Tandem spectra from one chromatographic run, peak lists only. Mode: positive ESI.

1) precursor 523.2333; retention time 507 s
strong (>30%): 463.154 505.070
medium (5-30%): 338.225 465.069 479.165 506.190
weak (<5%): 251.059 420.238 465.999

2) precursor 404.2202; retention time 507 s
strong (>30%): 356.212 357.219 386.222
medium (5-30%): 175.119 289.957 324.026
weak (<5%): 95.030 112.874 147.081 194.236 303.701 373.938

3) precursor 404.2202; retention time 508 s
strong (>30%): 284.304 296.227 303.054 312.978 324.391 343.986 345.056 357.276 385.655 386.312
medium (5-30%): 157.002 220.925 295.154 318.148 319.825 343.008 348.175 360.255 361.120 368.083 387.215 393.176

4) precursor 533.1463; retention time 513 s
strong (>30%): 477.166 515.153 516.337
medium (5-30%): 146.085 147.144 369.192 393.160 403.136 413.059 449.081 459.214 470.910 473.032 473.983 475.020 511.406 524.065 524.948
weak (<5%): 414.098 448.100 501.323 507.437

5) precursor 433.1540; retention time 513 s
strong (>30%): 98.984 433.154
medium (5-30%): 117.010 208.953 210.950 244.997 321.029 377.091
weak (<5%): 147.020 147.117 212.947 320.919 322.916 332.132 347.081 388.195

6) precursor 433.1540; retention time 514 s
strong (>30%): 320.895 322.911 377.063
medium (5-30%): 208.912 210.896 279.115 318.905 388.193 415.213
weak (<5%): 244.965 321.902 324.011

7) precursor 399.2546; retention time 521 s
strong (>30%): 299.219 381.115
medium (5-30%): 199.079 219.163 225.101 227.072 269.000 339.219 340.050 350.977 354.990 381.940 383.338
weak (<5%): 231.069 253.189 255.237 279.202 343.085 367.014 370.991 390.335

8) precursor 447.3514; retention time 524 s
strong (>30%): 311.207
medium (5-30%): 141.091 154.980 237.150 289.078 307.097 312.218 391.184 415.222 429.370 430.100 431.183
weak (<5%): 83.047 85.109 192.989 211.030 219.107 349.260 386.056 387.081 403.143 406.070

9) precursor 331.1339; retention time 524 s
strong (>30%): 175.015 331.130
medium (5-30%): 101.060 227.046 231.078 275.068
weak (<5%): 98.984

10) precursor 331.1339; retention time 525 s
strong (>30%): 174.956 230.992 275.056
medium (5-30%): 83.067 227.063 253.115 313.134
weak (<5%): 181.001 271.070 301.146

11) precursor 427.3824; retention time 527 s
strong (>30%): 269.168 409.290
medium (5-30%): 129.059 287.266 367.103 382.931 410.260
weak (<5%): 111.131 141.136 187.101 235.260 285.184 296.940 305.233 334.279 353.204 363.762 368.200 368.993 385.044 386.194 418.482

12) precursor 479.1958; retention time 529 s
strong (>30%): 423.114
medium (5-30%): 369.254 424.146

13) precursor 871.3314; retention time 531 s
strong (>30%): 409.217
medium (5-30%): 485.164 773.632 809.489 827.450 853.184
weak (<5%): 408.119 485.962 492.949 586.263 589.623 590.235 686.750 697.479 767.108 783.905 784.611 812.369 813.703 829.363 841.250 856.348

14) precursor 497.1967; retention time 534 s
strong (>30%): 315.125 371.188 441.133 497.196
medium (5-30%): 127.015 179.047 181.026 182.029 183.030 195.041 196.045 197.045 283.110 284.113 285.115 313.120 314.123 369.182 370.186 385.070 440.131
weak (<5%): 209.057

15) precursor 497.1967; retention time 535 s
strong (>30%): 441.120
medium (5-30%): 371.273 440.155
weak (<5%): 369.172 439.144 441.745

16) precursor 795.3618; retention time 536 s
strong (>30%): 409.158
medium (5-30%): 411.115 606.145 697.610 737.576 777.294 778.369
weak (<5%): 431.194 483.135 512.235 537.067 538.069 611.125 632.806 642.345 690.198 699.044 706.554 710.319 736.425 760.064 767.709

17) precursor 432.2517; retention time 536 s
strong (>30%): 98.984 331.130 387.192
medium (5-30%): 208.953 210.950
weak (<5%): 209.956 212.947 320.919 322.916

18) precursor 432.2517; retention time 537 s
strong (>30%): 320.921 387.191
medium (5-30%): 319.023 319.922 321.896 322.897 377.165 415.225 432.246
weak (<5%): 208.997 210.989 414.278

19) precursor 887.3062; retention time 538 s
strong (>30%): 732.021 800.531 829.546 868.776 869.609
medium (5-30%): 553.482 565.609 588.313 626.594 670.452 684.942 701.739 702.573 712.631 728.194 769.131 802.072 813.403 827.000 839.310 851.696 857.858

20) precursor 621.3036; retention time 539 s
strong (>30%): 361.293 603.043 604.567
medium (5-30%): 259.062 287.096 440.256 441.368 449.308 459.333 501.205 515.216 517.939 529.502 546.981 559.219 560.989 577.117 578.109 589.343 597.785 599.457 603.906

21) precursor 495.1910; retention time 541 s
strong (>30%): 439.136
medium (5-30%): 369.182
weak (<5%): 313.095

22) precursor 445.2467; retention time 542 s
strong (>30%): 309.090 333.262 386.034 427.263 428.486 429.132
medium (5-30%): 206.978 234.202 279.113 307.191 313.298 338.343 341.050 344.033 360.174 365.117 385.053 387.060 400.859 409.036 413.087 415.114

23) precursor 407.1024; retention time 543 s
strong (>30%): 351.034
weak (<5%): 211.154 352.125 359.168 375.269 388.410 389.163 390.103

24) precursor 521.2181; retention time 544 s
strong (>30%): 423.153 465.144 503.200 504.227
medium (5-30%): 267.117 303.113 373.183 385.303 395.245 400.155 452.129 453.218 460.481 461.166 463.135 476.930 485.249 489.576 490.462 497.853 512.922
weak (<5%): 459.077

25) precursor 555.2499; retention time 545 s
strong (>30%): 494.921 496.219 497.285 536.882 537.565 538.316
medium (5-30%): 353.064 409.085 425.031 465.066 469.249 479.134 499.131 509.533 510.325 511.112 519.266 520.299 521.404 523.245 539.150 547.135

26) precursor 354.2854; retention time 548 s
strong (>30%): 103.057 175.077 337.201
medium (5-30%): 336.296
weak (<5%): 310.096

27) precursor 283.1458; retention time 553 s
strong (>30%): 227.035
medium (5-30%): 241.102 247.159 265.312
weak (<5%): 133.053 177.087 205.085 219.201 223.134

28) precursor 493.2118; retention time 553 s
strong (>30%): 369.182 437.149 493.211
medium (5-30%): 181.026 193.062 313.120
weak (<5%): 125.036 177.067 207.078 283.109 339.176 448.209

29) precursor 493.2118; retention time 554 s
strong (>30%): 437.161
medium (5-30%): 369.156 448.323 475.177
weak (<5%): 193.050 433.182 451.234

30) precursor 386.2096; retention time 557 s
strong (>30%): 386.210
medium (5-30%): 124.079 190.166 227.073 257.044 271.984 313.117
weak (<5%): 167.963

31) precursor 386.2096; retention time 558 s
strong (>30%): 287.963 342.073 368.165 369.153
medium (5-30%): 174.012 195.215 205.176 241.071 250.195 250.987 300.817 318.285 324.864 326.047 326.958 329.317 331.034 341.163 342.968 358.279 372.854 384.055

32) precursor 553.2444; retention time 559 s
strong (>30%): 495.246 535.268
medium (5-30%): 311.222 465.206 493.151 494.547 510.187 517.146 536.299 553.237
weak (<5%): 206.138 393.044 446.073 466.222 469.002 476.817 490.315 491.168 497.371 509.056 516.048 541.448

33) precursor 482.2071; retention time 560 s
strong (>30%): 464.350 465.155
medium (5-30%): 183.049 422.794 424.355 425.116 426.161 438.223 452.295 463.487 473.556
weak (<5%): 271.106 296.013 328.203 336.860 341.108 384.199 419.382 439.019 446.277 447.416 465.839

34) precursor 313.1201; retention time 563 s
strong (>30%): 256.984
medium (5-30%): 83.105 174.988 183.155 193.030 204.998 227.003 295.169
weak (<5%): 105.039 129.012 149.083 231.118 239.096 253.140 267.171 296.047

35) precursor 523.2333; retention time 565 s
strong (>30%): 338.245 465.194 505.289
medium (5-30%): 337.244 385.349 425.259 463.098 506.258
weak (<5%): 175.054 312.292 376.715 382.978 401.239 405.239 418.354 420.861 434.085 461.062 464.136 479.207 512.002 514.044

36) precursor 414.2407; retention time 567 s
strong (>30%): 369.182
medium (5-30%): 313.171 396.013
weak (<5%): 175.124 382.214

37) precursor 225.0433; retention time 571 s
strong (>30%): 207.121 208.925
medium (5-30%): 104.975 189.086
weak (<5%): 109.081 123.089 137.035 151.121 165.100 179.232 183.190 210.927

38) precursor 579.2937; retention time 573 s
strong (>30%): 337.231 561.311
medium (5-30%): 317.071 335.093 521.180
weak (<5%): 425.311 487.331 519.057 520.018 562.324 570.675

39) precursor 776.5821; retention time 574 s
strong (>30%): 591.623 759.471
medium (5-30%): 184.044 415.301 436.470 501.941 534.891 658.893 671.251 676.457 678.759 703.006 716.494 717.260 732.235 740.459 742.507 748.579 754.900 758.448 760.493 768.306

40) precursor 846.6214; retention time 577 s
strong (>30%): 661.685 828.492
medium (5-30%): 562.375 564.284 605.601 639.716 759.684 777.870 788.096 802.094 802.938 816.812 824.775 829.602
weak (<5%): 461.529 522.007 547.280 706.950 709.684 748.525 787.457 812.176

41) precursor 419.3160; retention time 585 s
strong (>30%): 127.021 275.054
medium (5-30%): 148.969 293.144 359.150 360.054 374.943 401.124 402.146 410.329
weak (<5%): 261.130 265.152 322.256 343.012 361.261 373.284 375.937 378.271 383.201 388.080 392.117 405.196

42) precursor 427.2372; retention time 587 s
strong (>30%): 269.178 287.203
medium (5-30%): 128.955 409.067
weak (<5%): 104.110 110.927 141.071 367.203 410.282

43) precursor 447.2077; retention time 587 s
strong (>30%): 447.206
medium (5-30%): 353.187 391.143
weak (<5%): 165.031 241.062 297.125 335.079

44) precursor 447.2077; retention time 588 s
strong (>30%): 353.154 391.124
weak (<5%): 141.079 289.108 297.079 307.014 311.295 335.050 429.289

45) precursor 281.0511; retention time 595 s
strong (>30%): 104.976 263.068
medium (5-30%): 70.038 87.911 143.072 161.069 163.090 164.178 169.153 177.173 179.075 185.008 193.148 201.129 205.165 207.072 222.866 224.948 242.995 264.011 264.838 270.124

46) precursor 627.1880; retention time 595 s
strong (>30%): 165.031 181.026 313.120 369.182 463.164
medium (5-30%): 117.010 161.036 179.047 227.047 259.012 283.109 297.029 311.044 327.040 393.085 407.102 449.150 571.125 595.160 627.188
weak (<5%): 149.036 515.063

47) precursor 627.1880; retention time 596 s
strong (>30%): 369.137 463.159 571.090
medium (5-30%): 296.971 341.280 449.095 539.155 595.201 609.001
weak (<5%): 164.992 313.107 326.944 353.321 407.162 447.150 515.019 565.088 571.799

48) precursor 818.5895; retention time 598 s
strong (>30%): 633.694 731.537 801.558
medium (5-30%): 500.167 526.439 590.179 638.152 643.450 644.314 668.402 720.471 730.405 733.032 759.698 782.564 783.366 800.744 804.146
weak (<5%): 595.928 615.428 695.118 713.585

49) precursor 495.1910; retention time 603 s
strong (>30%): 439.138
medium (5-30%): 369.154
weak (<5%): 313.168 477.030

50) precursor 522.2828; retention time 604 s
strong (>30%): 337.245 504.218
medium (5-30%): 263.180 417.213 505.094
weak (<5%): 424.247

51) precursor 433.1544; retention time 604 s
strong (>30%): 98.984 210.950 433.154
medium (5-30%): 117.010 208.953 320.919 321.028 322.916 377.091
weak (<5%): 147.020 212.947 244.997

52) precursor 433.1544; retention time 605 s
strong (>30%): 320.891 322.856
medium (5-30%): 208.933 210.890 318.870 377.084
weak (<5%): 320.278 321.916 415.111 416.248

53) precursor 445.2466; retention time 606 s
strong (>30%): 360.030 385.141 427.174 428.443 429.164
medium (5-30%): 200.129 260.106 272.258 276.985 296.249 327.900 339.030 365.312 371.194 387.035 389.188 400.230 401.111 403.778 409.071 413.188 436.857

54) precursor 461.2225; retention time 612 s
strong (>30%): 353.148 405.120
medium (5-30%): 349.154 354.212 406.182 443.174
weak (<5%): 297.094 401.041

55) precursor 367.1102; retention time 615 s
strong (>30%): 308.995 349.270
medium (5-30%): 175.189 233.158 247.126 251.242 291.201 293.064 295.276 307.110 308.133 321.373 323.056 331.158 340.075 350.242
weak (<5%): 245.101 289.195 311.088 324.239 331.991 357.953

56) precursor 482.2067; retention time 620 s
strong (>30%): 464.391 465.223
medium (5-30%): 328.258 353.401 363.660 370.183 420.195 421.922 423.264 424.236 426.201 438.081 439.989 441.074 446.173 452.212 454.178 463.472 473.548
weak (<5%): 375.870 425.282 451.494

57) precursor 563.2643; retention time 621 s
strong (>30%): 416.244 465.268 503.199 507.255 545.165 546.205
medium (5-30%): 281.227 339.309 363.180 389.096 475.329 478.747 487.571 492.859 505.025 518.392 519.110 520.043 521.046 531.107 532.897 554.040

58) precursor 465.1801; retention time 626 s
strong (>30%): 387.187 433.156
medium (5-30%): 409.127
weak (<5%): 331.125 377.095

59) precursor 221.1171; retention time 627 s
strong (>30%): 165.021 203.021
medium (5-30%): 85.084 175.089 179.148 193.104
weak (<5%): 129.071 149.143 161.181

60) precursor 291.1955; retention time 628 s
strong (>30%): 249.132
medium (5-30%): 203.043 235.101 259.112 273.104
weak (<5%): 201.103 217.077 221.120 231.050

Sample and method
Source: Homo sapiens
MS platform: LTQ Orbitrap Velos
Sample: treatment: mock infection; material: cultured lung cells, lipid extract; extract: MPLEx chloroform/methanol, organic phase (lipids); strain: Calu-3; method: lipidomics LC-MS/MS, positive mode, C18 column, LTQ Orbitrap Velos; time: 36 h
Study: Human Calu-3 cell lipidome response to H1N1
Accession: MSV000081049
